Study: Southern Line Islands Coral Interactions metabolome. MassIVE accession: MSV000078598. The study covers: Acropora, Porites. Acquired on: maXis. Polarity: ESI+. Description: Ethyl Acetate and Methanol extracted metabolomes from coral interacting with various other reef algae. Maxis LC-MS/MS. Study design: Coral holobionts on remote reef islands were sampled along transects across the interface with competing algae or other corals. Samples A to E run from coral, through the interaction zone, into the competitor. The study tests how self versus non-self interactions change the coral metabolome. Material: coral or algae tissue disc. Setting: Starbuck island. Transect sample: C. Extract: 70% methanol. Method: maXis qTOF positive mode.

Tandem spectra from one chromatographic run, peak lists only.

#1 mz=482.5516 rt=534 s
<mz_values>142.159 184.068 226.253 233.235 254.281 258.277 282.316 464.521 465.521 480.503</mz_values>
<intensity_values>38 36 51 36 93 71 37 100 42 34</intensity_values>

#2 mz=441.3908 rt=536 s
<mz_values>107.091 109.066 137.062 138.102 141.129 153.064 181.049 193.162 211.116 278.176</mz_values>
<intensity_values>84 100 61 60 63 63 96 61 61 65</intensity_values>

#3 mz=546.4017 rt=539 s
<mz_values>225.074 237.107 377.182 377.192 391.290 434.250 437.211 543.427 544.395 544.435</mz_values>
<intensity_values>90 84 55 64 60 66 100 69 89 79</intensity_values>

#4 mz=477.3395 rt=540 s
<mz_values>153.053 155.063 179.072 232.912 253.068 307.181 345.127 365.190 473.856 475.355</mz_values>
<intensity_values>90 25 23 22 23 39 23 100 27 29</intensity_values>

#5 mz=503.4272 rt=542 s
<mz_values>193.084 387.222 391.210 392.211 415.398 416.399 475.126 485.396 501.251 501.387</mz_values>
<intensity_values>50 36 78 46 63 41 48 39 46 100</intensity_values>

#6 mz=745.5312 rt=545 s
<mz_values>108.086 205.203 424.496 442.351 471.231 477.326 663.503 685.475 686.468 743.492</mz_values>
<intensity_values>44 37 37 39 37 53 62 55 100 59</intensity_values>

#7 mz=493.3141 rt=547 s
<mz_values>123.036 159.120 205.191 207.221 214.772 277.191 345.273 375.330 491.317 491.383</mz_values>
<intensity_values>78 79 74 82 89 82 78 74 90 100</intensity_values>

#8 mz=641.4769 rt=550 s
<mz_values>262.140 280.147 298.163 335.198 477.321 478.318 586.387 586.424 639.394 639.426</mz_values>
<intensity_values>22 49 25 23 100 38 25 26 21 29</intensity_values>

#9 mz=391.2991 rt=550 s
<mz_values>148.936 149.022 151.072 167.034 197.095 223.102 275.165 367.262 389.251 389.304</mz_values>
<intensity_values>8 100 9 8 10 9 8 8 36 15</intensity_values>

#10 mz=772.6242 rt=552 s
<mz_values>117.096 184.075 226.953 362.923 379.220 430.919 477.321 478.315 505.348 769.465</mz_values>
<intensity_values>25 40 46 45 27 30 100 29 29 25</intensity_values>

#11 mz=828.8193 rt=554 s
<mz_values>135.001 158.967 237.156 361.265 392.293 438.502 439.507 440.503 459.422 463.288</mz_values>
<intensity_values>13 16 15 17 15 100 58 15 16 13</intensity_values>

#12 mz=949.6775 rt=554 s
<mz_values>226.956 294.942 431.921 474.351 477.317 482.524 496.298 559.372 560.395 561.391</mz_values>
<intensity_values>34 40 35 62 100 83 32 35 89 38</intensity_values>

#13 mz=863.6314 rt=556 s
<mz_values>391.281 392.284 438.510 472.340 474.355 475.356 477.318 495.300 496.301 497.308</mz_values>
<intensity_values>51 11 11 12 48 22 23 100 32 18</intensity_values>

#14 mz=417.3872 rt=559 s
<mz_values>109.102 118.120 135.039 162.089 171.118 321.243 330.198 415.239 415.278 415.361</mz_values>
<intensity_values>67 52 97 57 52 52 54 100 54 74</intensity_values>

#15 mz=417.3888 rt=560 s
<mz_values>125.091 128.954 133.103 149.131 284.163 305.130 333.208 359.254 360.235 375.219</mz_values>
<intensity_values>81 84 100 86 77 77 84 82 97 79</intensity_values>

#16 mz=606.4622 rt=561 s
<mz_values>235.131 258.147 276.160 322.166 336.182 364.170 434.284 435.296 603.339 604.449</mz_values>
<intensity_values>45 62 100 61 78 63 83 31 34 33</intensity_values>

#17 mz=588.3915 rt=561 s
<mz_values>123.082 171.069 249.185 417.321 418.359 475.418 585.431 585.480 586.325 586.451</mz_values>
<intensity_values>47 47 57 44 44 53 81 74 65 100</intensity_values>

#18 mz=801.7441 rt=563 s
<mz_values>222.110 223.116 240.120 241.123 334.234 338.345 352.241 486.341 488.361 772.597</mz_values>
<intensity_values>100 15 17 6 8 8 6 7 6 8</intensity_values>

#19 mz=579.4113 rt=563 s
<mz_values>212.105 250.138 256.263 275.238 284.296 467.270 482.527 576.459 576.889 577.369</mz_values>
<intensity_values>19 17 24 17 24 23 19 19 26 100</intensity_values>

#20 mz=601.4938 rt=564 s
<mz_values>163.111 192.068 276.158 360.324 392.267 486.347 497.470 537.391 599.449 599.534</mz_values>
<intensity_values>51 48 59 77 49 63 56 60 100 53</intensity_values>

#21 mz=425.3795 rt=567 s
<mz_values>111.115 121.024 161.132 173.011 233.119 255.115 281.228 294.198 343.771 363.168</mz_values>
<intensity_values>100 69 71 71 72 71 87 74 87 74</intensity_values>

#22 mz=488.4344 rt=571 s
<mz_values>111.092 171.100 193.101 193.161 331.291 429.319 471.325 479.819 485.405 485.533</mz_values>
<intensity_values>54 55 61 56 53 100 73 67 67 95</intensity_values>

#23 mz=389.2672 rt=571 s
<mz_values>129.060 149.027 154.094 198.072 221.112 223.132 275.153 331.183 341.185 387.288</mz_values>
<intensity_values>59 100 57 54 54 53 54 83 82 82</intensity_values>

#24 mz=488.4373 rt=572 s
<mz_values>162.939 167.029 199.169 222.915 236.121 307.226 429.244 429.368 485.538 486.401</mz_values>
<intensity_values>51 48 52 53 55 57 53 48 65 100</intensity_values>

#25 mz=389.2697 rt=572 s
<mz_values>105.066 149.022 178.063 184.895 203.109 243.867 276.286 292.153 301.211 387.235</mz_values>
<intensity_values>100 71 61 67 68 58 59 62 66 80</intensity_values>

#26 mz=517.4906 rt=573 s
<mz_values>165.085 190.118 250.143 278.139 296.138 415.282 515.386 515.400 515.444 515.541</mz_values>
<intensity_values>29 33 100 36 31 38 52 55 75 77</intensity_values>

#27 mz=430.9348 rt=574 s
<mz_values>158.962 209.115 226.950 282.939 286.331 291.165 291.191 429.254 429.303 429.359</mz_values>
<intensity_values>43 33 100 32 37 34 32 46 46 51</intensity_values>

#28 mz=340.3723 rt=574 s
<mz_values>89.054 95.083 111.079 114.091 121.099 166.058 204.855 256.254 281.171 327.718</mz_values>
<intensity_values>78 83 85 89 80 81 93 83 87 100</intensity_values>

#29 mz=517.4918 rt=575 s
<mz_values>190.122 191.105 237.110 250.142 278.135 296.151 408.273 515.406 515.440 515.542</mz_values>
<intensity_values>14 33 12 100 19 30 13 14 25 19</intensity_values>

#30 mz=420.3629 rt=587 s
<mz_values>122.057 174.047 199.084 207.094 290.186 333.243 338.316 351.189 377.156 417.369</mz_values>
<intensity_values>100 59 72 62 61 76 63 68 67 70</intensity_values>

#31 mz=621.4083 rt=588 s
<mz_values>158.972 216.124 226.951 292.984 295.165 426.182 618.461 619.416 619.449 621.405</mz_values>
<intensity_values>42 31 47 31 31 33 33 100 66 98</intensity_values>

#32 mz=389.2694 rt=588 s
<mz_values>111.082 163.117 221.160 253.160 272.725 315.190 319.085 331.103 331.181 387.240</mz_values>
<intensity_values>93 79 82 100 93 75 75 93 80 85</intensity_values>

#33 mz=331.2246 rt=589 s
<mz_values>128.153 148.013 177.130 197.110 219.096 241.276 243.013 243.057 245.134 313.176</mz_values>
<intensity_values>83 100 74 68 75 70 75 77 72 75</intensity_values>

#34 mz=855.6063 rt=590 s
<mz_values>226.949 352.895 362.930 447.901 466.532 519.375 786.524 787.513 788.494 853.615</mz_values>
<intensity_values>72 60 63 64 100 69 72 68 70 55</intensity_values>

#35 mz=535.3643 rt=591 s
<mz_values>165.090 254.284 282.312 286.311 492.551 520.563 532.336 532.480 533.379 533.448</mz_values>
<intensity_values>17 22 38 19 100 19 20 17 24 19</intensity_values>

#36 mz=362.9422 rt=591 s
<mz_values>135.054 135.105 158.964 303.147 307.147 345.203 360.307 361.193 361.233 361.260</mz_values>
<intensity_values>23 22 41 21 21 30 22 50 100 72</intensity_values>

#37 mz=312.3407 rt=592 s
<mz_values>109.096 123.082 139.107 151.112 157.006 167.094 174.941 186.118 240.232 266.152</mz_values>
<intensity_values>100 75 75 86 94 88 94 85 100 73</intensity_values>

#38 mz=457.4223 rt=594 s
<mz_values>67.994 137.063 163.071 221.118 354.130 369.240 371.254 416.366 455.319 455.358</mz_values>
<intensity_values>45 61 46 48 48 46 47 45 100 53</intensity_values>

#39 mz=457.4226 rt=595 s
<mz_values>153.058 231.135 271.185 361.243 371.242 393.241 397.198 419.270 453.469 455.302</mz_values>
<intensity_values>72 77 68 84 86 72 72 70 84 100</intensity_values>

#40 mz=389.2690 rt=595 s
<mz_values>121.107 126.094 135.087 193.109 219.095 236.149 271.149 321.129 387.171 387.245</mz_values>
<intensity_values>64 56 64 56 61 62 53 83 74 100</intensity_values>

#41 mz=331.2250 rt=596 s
<mz_values>120.095 126.068 131.089 158.102 181.118 185.014 194.081 197.116 273.166 315.204</mz_values>
<intensity_values>79 89 72 72 91 81 85 100 79 94</intensity_values>

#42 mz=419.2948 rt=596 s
<mz_values>123.110 158.964 183.148 263.165 280.158 357.251 361.273 403.171 417.244 417.311</mz_values>
<intensity_values>73 74 80 86 71 84 84 77 100 91</intensity_values>

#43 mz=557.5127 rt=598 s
<mz_values>85.084 181.081 191.088 216.924 254.277 499.378 515.157 528.808 555.395 555.462</mz_values>
<intensity_values>36 35 36 48 35 36 41 36 99 100</intensity_values>

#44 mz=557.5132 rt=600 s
<mz_values>151.032 226.946 269.124 293.216 513.442 533.689 554.452 554.866 555.370 555.467</mz_values>
<intensity_values>34 63 32 34 45 46 38 77 59 100</intensity_values>

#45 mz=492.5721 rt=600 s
<mz_values>130.071 149.003 242.282 295.111 402.310 431.389 489.309 490.291 490.389 490.533</mz_values>
<intensity_values>38 31 47 31 33 33 45 41 31 100</intensity_values>

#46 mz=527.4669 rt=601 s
<mz_values>183.132 331.187 333.280 496.333 524.325 524.597 525.347 525.381 525.429 525.842</mz_values>
<intensity_values>40 45 40 40 49 100 82 39 60 62</intensity_values>

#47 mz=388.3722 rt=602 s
<mz_values>125.103 193.093 213.110 277.124 288.204 291.152 331.268 344.981 382.460 386.256</mz_values>
<intensity_values>84 79 88 100 79 91 80 80 82 88</intensity_values>

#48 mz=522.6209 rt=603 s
<mz_values>121.096 125.109 193.193 226.954 249.140 349.197 519.298 519.392 519.562 520.350</mz_values>
<intensity_values>69 58 70 76 53 56 100 69 53 60</intensity_values>

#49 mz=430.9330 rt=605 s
<mz_values>107.088 158.962 226.944 252.875 311.298 316.778 369.201 429.203 429.283 429.316</mz_values>
<intensity_values>38 100 43 26 26 27 26 27 43 55</intensity_values>

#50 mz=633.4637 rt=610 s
<mz_values>158.958 162.071 178.063 226.949 465.258 521.309 571.508 630.543 631.459 631.507</mz_values>
<intensity_values>27 15 12 100 12 35 15 22 16 16</intensity_values>

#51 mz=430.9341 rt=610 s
<mz_values>104.971 158.962 163.155 165.085 226.951 261.139 428.236 428.827 429.297 429.340</mz_values>
<intensity_values>14 41 15 15 100 21 17 16 17 33</intensity_values>

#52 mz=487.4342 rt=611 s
<mz_values>123.112 143.085 258.188 375.249 389.340 459.867 484.533 485.331 485.390 485.543</mz_values>
<intensity_values>83 39 38 45 38 40 48 56 100 45</intensity_values>

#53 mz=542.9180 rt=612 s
<mz_values>502.491 503.495 503.570 539.594 540.314 540.357 540.868 541.121 541.308 541.344</mz_values>
<intensity_values>100 56 24 46 22 20 23 54 31 26</intensity_values>

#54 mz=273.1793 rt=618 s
<mz_values>67.949 109.100 111.077 125.095 134.994 184.105 189.048 213.133 232.220 238.163</mz_values>
<intensity_values>44 71 88 56 67 79 54 92 100 92</intensity_values>

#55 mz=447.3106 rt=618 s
<mz_values>158.964 188.977 193.081 235.129 331.259 379.208 445.179 445.264 445.326 445.357</mz_values>
<intensity_values>39 37 38 36 44 41 38 100 60 40</intensity_values>

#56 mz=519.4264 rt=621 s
<mz_values>233.120 251.139 429.377 459.389 516.441 517.308 517.360 517.399 517.448 517.556</mz_values>
<intensity_values>39 30 28 39 45 40 100 31 28 60</intensity_values>

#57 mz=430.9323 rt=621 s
<mz_values>139.072 158.966 185.045 226.956 313.181 389.374 391.175 414.340 429.247 429.285</mz_values>
<intensity_values>26 100 32 30 26 32 26 24 30 30</intensity_values>

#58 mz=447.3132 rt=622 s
<mz_values>109.100 188.980 319.182 353.139 404.393 423.206 445.227 445.259 445.331 445.365</mz_values>
<intensity_values>21 23 21 24 29 22 31 30 100 40</intensity_values>

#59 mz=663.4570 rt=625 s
<mz_values>133.088 158.964 226.949 393.016 440.296 660.481 661.376 661.458 661.527 661.582</mz_values>
<intensity_values>41 41 60 36 35 34 35 100 69 35</intensity_values>

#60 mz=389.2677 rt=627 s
<mz_values>146.978 147.101 161.094 221.124 275.175 315.154 331.160 377.202 387.235 387.285</mz_values>
<intensity_values>31 33 31 28 31 28 30 33 100 40</intensity_values>
